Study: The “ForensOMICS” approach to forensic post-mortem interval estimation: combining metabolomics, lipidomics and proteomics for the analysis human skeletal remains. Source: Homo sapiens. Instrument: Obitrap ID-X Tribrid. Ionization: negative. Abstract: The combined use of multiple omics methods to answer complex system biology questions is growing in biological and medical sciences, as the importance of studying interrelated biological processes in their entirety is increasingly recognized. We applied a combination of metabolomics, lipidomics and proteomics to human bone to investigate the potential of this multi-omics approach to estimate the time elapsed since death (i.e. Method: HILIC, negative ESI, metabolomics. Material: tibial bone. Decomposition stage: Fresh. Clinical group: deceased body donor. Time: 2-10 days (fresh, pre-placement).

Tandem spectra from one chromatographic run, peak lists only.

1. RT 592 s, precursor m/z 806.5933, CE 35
760.6168	56
742.6082	3
628.5204	100
627.5175	30
610.5093	3
158.9742	11
115.9196	5
100.9326	9

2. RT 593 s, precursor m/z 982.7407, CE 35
952.2333	96
917.2398	92
526.4161	95
500.4616	100
447.6585	95
242.9361	85
221.1588	79
216.8607	83
212.0980	74
138.0030	74
97.0995	48

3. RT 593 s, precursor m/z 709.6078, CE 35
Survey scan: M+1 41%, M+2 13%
386.1958	73
356.2432	77
309.8067	100
262.7284	67
128.0711	71
112.9857	81

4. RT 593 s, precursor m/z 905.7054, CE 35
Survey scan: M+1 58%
859.6900	100
775.7304	55
769.6373	69
626.4151	54
482.1996	62
480.0652	55
384.7974	48
369.0548	56
239.1120	53
163.1960	43
160.9500	41
121.0722	37
108.9302	33

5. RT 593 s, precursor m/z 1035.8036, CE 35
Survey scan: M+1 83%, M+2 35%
525.7265	18
418.9240	18
281.2470	100
203.0405	16
154.0992	15
119.0740	11
113.0922	11
112.9848	15
110.9368	11
107.8634	10

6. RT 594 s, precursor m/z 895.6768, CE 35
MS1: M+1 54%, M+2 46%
849.5720	100
543.6273	18
530.1915	18
485.0624	15
394.0210	18
253.9347	17
185.8908	14
161.0452	14
117.9307	10
94.0240	8

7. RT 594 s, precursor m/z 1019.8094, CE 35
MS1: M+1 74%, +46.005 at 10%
800.9345	62
710.2224	61
508.7289	63
354.8685	62
299.8315	58
281.2466	100
235.8054	55
190.0383	52
171.8051	47
151.0090	61
146.8234	46
143.0135	44
112.9847	69
102.8977	31

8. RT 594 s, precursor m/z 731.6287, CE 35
685.4379	100
684.4356	6
646.6171	13
627.6624	6
595.3882	48
594.3853	8
553.3402	47
552.3386	11
463.2901	38
462.2888	18
452.3322	6
333.0600	5
237.0507	6
217.1830	5
84.0091	15

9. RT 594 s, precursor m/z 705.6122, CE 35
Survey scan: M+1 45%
648.7817	46
646.1351	47
620.6021	99
532.9406	46
463.1281	50
364.3586	66
305.9483	48
225.8618	47
215.8246	55
198.9287	45
121.1291	46
90.1195	54
84.0088	100

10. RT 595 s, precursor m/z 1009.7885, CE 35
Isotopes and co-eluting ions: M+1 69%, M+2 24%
476.3375	26
336.2288	21
281.2473	86
255.2315	100
174.0104	23
157.8727	17
154.0990	22
106.0389	14

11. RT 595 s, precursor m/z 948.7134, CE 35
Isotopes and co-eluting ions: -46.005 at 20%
884.6369	88
634.5994	80
509.1664	100
504.7301	86
496.9831	93
444.5192	81
444.4777	75
395.0712	92
274.1517	85
215.8451	87
135.1060	55
134.9296	64
125.9902	54
116.0032	48
111.9808	48

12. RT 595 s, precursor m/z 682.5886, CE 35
682.5892	100
266.1797	41
181.9809	46
165.1557	43
94.9311	40

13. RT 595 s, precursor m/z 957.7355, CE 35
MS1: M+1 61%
911.6461	100
821.5834	48
779.5388	35
310.9737	11
307.6882	14
152.9593	9
124.0751	11
102.0132	8
100.9068	8
96.9597	11

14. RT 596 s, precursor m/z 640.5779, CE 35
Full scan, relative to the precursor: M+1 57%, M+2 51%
444.6052	15
387.8883	16
173.4090	100
147.3451	17
147.3354	20
147.3268	22
147.3173	61
147.3069	52
147.2974	27
147.2880	23
146.5663	16
144.5077	15
127.7203	15
116.2820	16
102.8819	15
92.7401	16

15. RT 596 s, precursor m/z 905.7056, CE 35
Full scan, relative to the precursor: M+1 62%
779.5329	79
647.5296	73
563.4694	73
545.3925	75
364.7341	63
284.8622	70
255.2314	100
250.1367	66
163.1688	54
150.0590	51
136.9809	62
134.8629	62

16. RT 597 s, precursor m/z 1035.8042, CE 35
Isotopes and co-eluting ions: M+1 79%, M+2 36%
1005.5166	22
602.4045	19
281.2468	100
269.1751	19
154.0990	17
153.8487	14
121.1249	12

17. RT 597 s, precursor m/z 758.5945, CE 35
712.4600	100
564.2740	50
397.2238	51
352.8613	55
250.7758	48
180.8795	47
145.0253	34
120.0508	34
111.1234	31
110.9748	56
101.9039	26

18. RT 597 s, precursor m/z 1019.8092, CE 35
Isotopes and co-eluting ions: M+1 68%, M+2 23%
951.3929	72
876.1120	70
286.2172	55
281.2461	83
203.9740	54
198.2096	61
196.1983	54
166.1660	54
153.1023	53
118.0672	53
115.0705	39
112.9849	100
102.9499	37

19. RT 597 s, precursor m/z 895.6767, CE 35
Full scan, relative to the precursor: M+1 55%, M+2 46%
849.5753	100
833.5402	21
625.4723	16
244.1767	15
139.0686	11
138.1448	11
93.9486	6

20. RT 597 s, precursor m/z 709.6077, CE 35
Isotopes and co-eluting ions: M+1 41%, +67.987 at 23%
615.5941	82
463.2283	83
423.6660	88
261.0489	66
224.0146	70
181.9680	66
149.8057	69
139.1860	63
112.9853	100
91.0675	71

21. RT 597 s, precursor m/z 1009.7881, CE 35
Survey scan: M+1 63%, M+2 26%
677.5365	34
488.5825	33
281.2468	100
255.2316	77
205.1280	28
198.9923	30
168.0284	24
163.1342	26
153.1177	22
135.9771	20
134.9748	23
127.1247	21
117.0268	20

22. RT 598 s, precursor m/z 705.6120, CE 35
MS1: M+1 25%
696.1185	89
659.5489	92
591.8503	100
512.6934	98
422.9692	87
292.0562	85
203.8080	90
186.2259	92
160.9078	88
154.1803	84
94.9704	79

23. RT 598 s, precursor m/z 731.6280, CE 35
685.4874	9
685.4376	100
651.6235	8
646.6210	8
595.3879	74
581.2901	9
576.3042	8
576.2534	11
553.3412	83
552.3376	21
544.4112	8
533.3994	9
529.2711	7
516.6534	8
491.1939	7
490.9100	8
466.4240	7
463.2902	68
462.2886	38
446.5359	8
396.9792	7
382.2843	8
376.2435	9
259.3022	7
239.8859	8
192.1169	8
120.8568	7

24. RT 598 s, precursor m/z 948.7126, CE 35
805.5674	95
485.9522	100
473.7793	94
403.8394	87
179.1133	90
151.1622	78
144.9138	62
128.8828	67
122.8668	59
119.1452	62

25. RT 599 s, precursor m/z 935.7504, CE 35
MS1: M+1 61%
801.7387	86
713.5475	83
702.6718	100
694.3726	97
607.3206	94
363.2250	79
358.2538	80
213.1646	73
169.8163	90
110.0427	53

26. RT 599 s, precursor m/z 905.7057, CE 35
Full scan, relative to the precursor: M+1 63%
859.6841	100
732.8975	94
466.3882	73
424.2933	72
277.7320	66
185.8333	59
168.9205	58
115.8505	44

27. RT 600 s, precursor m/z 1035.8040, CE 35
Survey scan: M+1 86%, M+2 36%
596.9619	23
343.9512	25
281.2475	100
254.8079	21
149.8923	18
127.9049	14
126.9865	15

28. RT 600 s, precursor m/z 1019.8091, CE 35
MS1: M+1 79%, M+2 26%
510.0206	73
423.3183	75
344.8309	78
306.1867	63
281.2474	100
175.9990	61
148.8794	50
109.1056	48

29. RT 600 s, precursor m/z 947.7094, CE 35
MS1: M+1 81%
867.4792	100
818.4203	90
533.1260	93
460.9310	91
270.8230	92
153.1128	70

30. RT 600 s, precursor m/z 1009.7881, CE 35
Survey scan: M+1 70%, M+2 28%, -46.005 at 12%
926.6954	40
917.6569	48
705.3410	41
701.1043	41
601.6101	38
582.5722	45
521.7258	40
411.0618	41
343.0404	38
289.7037	38
281.2473	100
269.1743	56
255.2318	63
243.2403	43
184.0803	37
172.1683	29
162.9152	41
156.0006	33
154.0991	49
152.1674	41
113.9528	26

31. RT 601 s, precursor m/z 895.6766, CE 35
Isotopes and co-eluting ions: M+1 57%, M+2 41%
849.5745	100
849.3284	19
833.5422	24
759.5236	25
210.8041	15
107.9437	10

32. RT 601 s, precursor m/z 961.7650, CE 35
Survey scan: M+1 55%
811.6496	93
744.0435	95
718.0715	92
602.0004	100
601.9415	82
362.1267	84
177.0146	72
150.1278	68
144.9860	57
129.0997	54
123.9453	63
120.9475	60
115.1309	62
112.8658	53
110.0638	45
107.0927	52

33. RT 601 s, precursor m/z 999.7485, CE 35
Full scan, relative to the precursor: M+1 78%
955.6979	35
954.1550	46
821.5825	100
597.0903	42
555.1866	38
448.0782	36
298.6721	35
281.2459	43
160.0951	39
139.1071	28

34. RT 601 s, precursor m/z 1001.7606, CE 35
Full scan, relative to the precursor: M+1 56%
697.9716	100
558.0471	69
524.4476	80
481.3164	67
284.1719	64
283.2628	94
248.8084	76
246.2903	76
176.8413	59
162.1380	60
118.9262	42

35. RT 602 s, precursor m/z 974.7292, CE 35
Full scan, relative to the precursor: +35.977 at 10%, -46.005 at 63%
796.5601	100
778.5526	30
365.2791	22
306.9539	23
150.9244	19
134.1004	16
102.8641	12

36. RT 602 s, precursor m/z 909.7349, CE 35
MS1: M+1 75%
816.3148	84
720.0560	90
647.2475	93
574.3582	100
448.8097	84
446.6693	85
381.7318	87
267.7278	71
118.9062	57
98.9806	42

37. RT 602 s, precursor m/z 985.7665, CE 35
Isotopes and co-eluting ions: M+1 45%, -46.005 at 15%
985.7684	100
939.6470	56
785.5087	37
702.4524	39
505.7070	40
363.1891	40
350.7468	36
314.1774	41
255.2318	52
167.8762	32
166.8187	34
132.0722	29
129.0410	28
104.0435	27

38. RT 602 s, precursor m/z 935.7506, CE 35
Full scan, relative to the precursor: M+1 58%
848.3049	100
646.9926	87
604.1212	88
428.2053	87
340.1928	98
257.7843	83
237.1956	86
204.0011	83
144.0192	66
129.8611	67
109.8420	50

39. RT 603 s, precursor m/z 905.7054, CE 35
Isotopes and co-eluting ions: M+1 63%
865.0098	70
769.6398	82
727.5880	100
328.3042	78
293.2115	84
229.1113	60
192.8528	57
109.0650	38

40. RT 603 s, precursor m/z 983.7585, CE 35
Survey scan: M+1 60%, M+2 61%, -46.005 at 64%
938.8531	78
937.6805	92
876.2941	77
860.5792	81
568.2049	89
506.6181	78
400.6702	100
306.8654	76
297.2452	72
294.0793	75
188.0533	76
173.8485	72
158.0713	59
